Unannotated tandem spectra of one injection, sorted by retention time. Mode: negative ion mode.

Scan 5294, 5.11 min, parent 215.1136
20-100%: 42.0017, 59.0204, 61.9879, 69.0212, 70.0313, 71.0179, 72.9710, 79.9614, 82.0292, 87.0484, 88.0412, 116.9496, 142.0231, 143.0818

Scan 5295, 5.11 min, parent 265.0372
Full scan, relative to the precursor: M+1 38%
20-100%: 59.0160, 60.9939, 61.9879, 66.0042, 74.9639, 83.0531, 89.0236, 96.9576, 99.0122, 100.0454, 108.0235, 112.9361, 179.0484, 190.0763

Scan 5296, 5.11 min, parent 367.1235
20-100%: 59.0193, 71.0167, 85.0099, 113.0242, 124.0073, 145.0316, 155.0241, 157.0287, 169.0216, 187.0447, 238.0903, 247.0549, 277.0439, 307.0907

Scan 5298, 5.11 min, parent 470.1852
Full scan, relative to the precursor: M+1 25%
20-100%: 61.9890, 203.0185
5-20%: 45.9920, 72.9890, 97.0365, 113.0227, 116.0713, 120.0104, 139.0295, 142.0533, 200.0540, 323.1397, 333.2439, 452.1428

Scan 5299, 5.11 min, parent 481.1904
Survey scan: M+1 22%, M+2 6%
20-100%: 113.0257, 175.0246, 207.0490, 229.0850
5-20%: 61.9868, 72.9962, 85.0280, 103.0005, 145.0486
0-5%: 59.0128, 95.0177, 104.0399, 114.0199, 130.0237

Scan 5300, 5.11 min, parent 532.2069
20-100%: 61.9912, 78.9193, 113.0287, 124.0073, 200.0540, 229.0871, 481.1610
5-20%: 142.0499, 207.0551, 258.1413, 321.0363, 469.3114, 472.2508, 488.1715

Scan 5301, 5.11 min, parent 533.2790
20-100%: 80.9167, 124.0073
5-20%: 63.9910, 78.9130, 100.0398, 101.0219, 110.0146, 114.0574, 125.0313, 142.0549, 202.0606, 473.1705, 474.2226, 489.2122

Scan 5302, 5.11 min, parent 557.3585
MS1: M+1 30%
20-100%: 527.3094
5-20%: 172.0736, 539.3137
0-5%: 124.0026, 145.1010, 149.0429, 154.0580, 156.9865, 159.0763, 202.0745, 236.8581, 285.1535, 334.8338, 428.2827

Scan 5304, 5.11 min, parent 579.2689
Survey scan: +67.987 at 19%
20-100%: 72.9938, 113.0272, 124.0057, 125.0062, 126.0122, 126.9082, 128.0363, 139.0146, 142.0482, 159.0763, 175.0339, 202.0426, 220.8898, 229.0871

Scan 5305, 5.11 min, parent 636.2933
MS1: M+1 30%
20-100%: 272.0818, 306.0793
5-20%: 74.1037, 143.9826, 165.9825, 211.0722, 214.9609, 219.0973, 228.0800, 288.0655, 432.8697, 512.6555, 532.1838, 592.2881

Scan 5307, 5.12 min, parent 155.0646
20-100%: 59.0150, 68.0266
5-20%: 76.9702
0-5%: 41.0157, 44.9987, 57.9757, 59.9688, 61.0609, 65.0045, 69.0002, 72.9722, 93.0527, 109.0367, 111.0045

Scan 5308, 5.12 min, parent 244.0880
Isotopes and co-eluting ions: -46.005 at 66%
20-100%: 42.0008, 59.0128, 59.9841, 61.9891, 72.9914, 80.9143, 83.0173, 98.0289, 100.0061, 105.0501, 110.0693, 111.0015, 116.0714, 117.0728

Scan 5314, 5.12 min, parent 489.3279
20-100%: 61.9902, 87.0052, 105.0199, 134.0494, 135.0486, 155.0557, 182.0660, 189.0954, 229.0809, 298.1486, 309.1284, 402.2069, 426.2932, 429.1443

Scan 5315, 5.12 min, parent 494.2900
20-100%: 124.0074
5-20%: 79.9577, 236.8582
0-5%: 59.0172, 62.9866, 80.9610, 110.9853, 119.0349, 122.9814, 127.0461, 139.0777, 157.0306, 173.0503, 450.1552

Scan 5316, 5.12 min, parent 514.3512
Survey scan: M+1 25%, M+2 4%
20-100%: 61.9891
5-20%: 452.3284

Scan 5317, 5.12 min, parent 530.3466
20-100%: 61.9902, 160.0564, 452.3373
5-20%: 63.0201, 73.0347, 122.0264, 131.0498, 142.0517, 159.0711, 189.0858, 200.0501, 236.8626, 284.1531, 500.2588

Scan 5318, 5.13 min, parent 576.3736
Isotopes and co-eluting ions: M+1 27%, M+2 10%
20-100%: 124.0074
0-5%: 79.9589, 122.9829, 159.0782, 189.0896, 257.1467, 260.0710, 280.9217, 282.8966, 318.8723, 336.8866, 416.8351, 558.2495

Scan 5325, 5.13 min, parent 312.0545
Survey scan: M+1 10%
20-100%: 58.0260, 59.0107, 79.9577, 80.9636, 82.0305, 84.0435, 108.9941, 123.0141, 124.0058, 129.0162, 136.0057, 138.0273, 182.0110, 243.1434

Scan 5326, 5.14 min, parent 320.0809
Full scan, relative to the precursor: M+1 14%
20-100%: 61.9902, 78.9593, 110.0368, 110.9838, 209.0234
5-20%: 41.9980
0-5%: 59.0139, 62.9677, 67.0335, 79.9589, 80.8852, 83.0545, 84.0487, 124.0074

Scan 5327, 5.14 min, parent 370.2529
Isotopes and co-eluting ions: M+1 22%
20-100%: 41.9980, 83.0545, 110.0368, 124.0074, 126.0517, 159.0747, 199.1805, 200.0541, 224.1771, 225.1587, 243.1740, 272.0773, 308.2248, 353.2084

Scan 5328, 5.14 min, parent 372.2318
20-100%: 59.0172, 112.0463, 113.0258, 124.0043, 144.0771, 145.0622, 196.1044, 198.0081, 210.1118, 223.1452, 224.1729, 313.1714, 326.2166, 370.2271

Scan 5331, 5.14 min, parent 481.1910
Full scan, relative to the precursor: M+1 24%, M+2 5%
20-100%: 113.0243, 175.0284, 207.0492, 229.0851
5-20%: 59.0139, 85.0281, 103.0119, 112.0181, 124.0105, 145.0504, 190.0745
0-5%: 57.0368, 89.0276, 95.0164

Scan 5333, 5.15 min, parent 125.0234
20-100%: 40.0210, 57.9789, 80.9649, 82.0191, 97.0033, 98.0080

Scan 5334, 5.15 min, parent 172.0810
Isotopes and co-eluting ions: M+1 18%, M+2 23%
20-100%: 41.0139, 41.9981, 43.0206, 45.0015, 52.0218, 55.0235, 58.0388, 64.0248, 66.0123, 68.0162, 70.0337, 79.9614, 83.0609, 86.0523

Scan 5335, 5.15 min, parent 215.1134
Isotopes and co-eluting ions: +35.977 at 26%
20-100%: 41.0031, 41.9990, 59.0161, 61.9880, 70.0278, 78.9605, 79.9602, 82.0280, 83.0519, 88.0412, 116.9482, 125.0770, 153.0655, 155.0277

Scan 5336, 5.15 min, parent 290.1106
20-100%: 57.9789, 59.0096, 61.9913, 71.0144, 72.0090, 72.9914, 73.9950, 79.9526, 84.0100, 86.0210, 91.0572, 101.0206, 128.0682, 145.0639

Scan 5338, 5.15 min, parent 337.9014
20-100%: 78.9218, 79.9577, 80.9130, 87.0092, 94.0613, 95.0232, 96.0162, 99.0039, 100.0427, 106.9716, 124.0090, 152.0380, 158.0501, 248.9761

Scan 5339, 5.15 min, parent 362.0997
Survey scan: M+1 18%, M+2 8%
20-100%: 61.9913, 72.0079, 122.9767, 124.0121, 152.0432, 154.0459, 156.0723, 165.0172, 186.1235, 198.0655, 200.0502, 229.0788, 273.0704, 290.0943

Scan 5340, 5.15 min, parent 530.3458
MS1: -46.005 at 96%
20-100%: 61.9891, 79.9526, 88.0412, 89.0449, 106.9804, 124.0059, 133.0052, 134.9458, 141.0619, 145.0588, 155.0592, 156.0548, 200.0482, 468.3351

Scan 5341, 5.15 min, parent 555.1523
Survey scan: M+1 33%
20-100%: 124.0012, 125.0330, 135.0339, 156.9936, 195.0040, 331.0519, 429.0833
5-20%: 61.9946, 78.9543, 80.9699, 273.0193, 320.0679, 350.8381, 394.8680

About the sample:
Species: Haliotis discus hannai
Mass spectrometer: ABI Sciex 5600 TripleTOF
Material: hepatopancreas
Acclimation: 30 °C for 62 days
Treatment: 31 °C acute heat for 3 hours
Method: negative ion mode, HILIC
Sample: heat exposure: group H exposure to 31°C for 3hours; chromatography: HILIC; Acquity UPLC BEH Amide (100 x 2.1mm, 1.7µm)
Study: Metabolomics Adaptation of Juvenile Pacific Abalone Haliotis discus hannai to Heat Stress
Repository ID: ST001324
